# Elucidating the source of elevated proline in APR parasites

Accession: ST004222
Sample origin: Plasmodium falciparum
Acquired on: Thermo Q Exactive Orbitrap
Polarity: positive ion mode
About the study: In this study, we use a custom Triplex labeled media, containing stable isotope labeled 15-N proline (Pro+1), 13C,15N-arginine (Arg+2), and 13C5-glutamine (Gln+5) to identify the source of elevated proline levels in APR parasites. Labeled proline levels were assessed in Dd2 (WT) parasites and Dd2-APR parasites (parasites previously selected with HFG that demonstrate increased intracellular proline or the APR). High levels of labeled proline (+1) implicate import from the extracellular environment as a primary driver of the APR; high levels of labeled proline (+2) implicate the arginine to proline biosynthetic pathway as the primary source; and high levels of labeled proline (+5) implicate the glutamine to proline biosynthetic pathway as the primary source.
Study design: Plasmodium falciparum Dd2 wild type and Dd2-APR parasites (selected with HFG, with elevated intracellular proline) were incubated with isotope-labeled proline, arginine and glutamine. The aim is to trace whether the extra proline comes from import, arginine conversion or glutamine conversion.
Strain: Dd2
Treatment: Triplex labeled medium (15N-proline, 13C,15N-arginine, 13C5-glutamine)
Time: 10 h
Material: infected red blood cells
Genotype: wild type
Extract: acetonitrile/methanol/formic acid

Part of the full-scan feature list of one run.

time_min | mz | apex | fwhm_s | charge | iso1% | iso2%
0.33 | 158.079 | 5.1e5 | 1 | - | - | -
0.33 | 124.112 | 1.6e5 | 3 | - | - | -
0.33 | 299.062 | 1.1e5 | 3 | - | - | -
0.34 | 158.005 | 3.9e5 | 3 | - | - | -
0.34 | 124.076 | 3.1e5 | 2 | - | - | -
0.35 | 140.958 | 2.0e5 | 2 | - | - | -
0.35 | 141.045 | 1.5e5 | 3 | - | - | -
0.36 | 157.974 | 4.3e5 | 3 | - | - | -
0.36 | 214.127 | 3.2e5 | 2 | - | - | -
0.36 | 140.983 | 1.5e5 | 2 | - | - | -
0.36 | 123.117 | 1.4e5 | 2 | - | - | -
0.37 | 158.050 | 4.4e5 | 2 | - | - | -
0.37 | 136.087 | 2.6e5 | 1 | - | - | -
0.37 | 158.036 | 1.6e5 | 1 | - | - | -
0.37 | 141.006 | 1.5e5 | 3 | - | - | -
0.37 | 231.116 | 5.8e5 | 2 | - | - | -
0.37 | 210.149 | 2.2e5 | 10 | - | - | -
0.37 | 116.071 | 1.9e5 | 14 | - | - | -
0.37 | 74.060 | 1.9e5 | 2 | - | - | -
0.37 | 138.092 | 1.3e5 | 68 | - | - | -
0.37 | 100.086 | 1.1e5 | 1 | - | - | -
0.37 | 371.102 | 1.1e5 | 2 | - | - | -
0.38 | 113.964 | 7.0e5 | 2 | - | - | -
0.38 | 121.966 | 5.0e5 | 2 | - | - | -
0.38 | 140.996 | 4.8e5 | 2 | - | - | -
0.38 | 88.076 | 4.7e5 | 14 | - | - | -
0.38 | 161.970 | 4.7e5 | 2 | - | - | -
0.38 | 186.981 | 4.6e5 | 2 | - | - | -
0.38 | 101.071 | 4.2e5 | 15 | - | - | -
0.38 | 97.969 | 3.8e5 | 1 | - | - | -
0.38 | 98.512 | 3.5e5 | 3 | - | - | -
0.38 | 116.972 | 3.5e5 | 1 | - | - | -
0.38 | 107.070 | 3.3e5 | 15 | - | - | -
0.38 | 126.066 | 3.1e5 | 5 | - | - | -
0.38 | 145.955 | 3.1e5 | 2 | - | - | -
0.38 | 97.040 | 3.1e5 | 2 | - | - | -
0.38 | 338.342 | 3.0e5 | 1 | 1 | 20 | -
0.38 | 223.054 | 3.0e5 | 3 | - | - | -
0.38 | 149.941 | 2.7e5 | 1 | - | - | -
0.38 | 200.973 | 2.5e5 | 62 | - | - | -
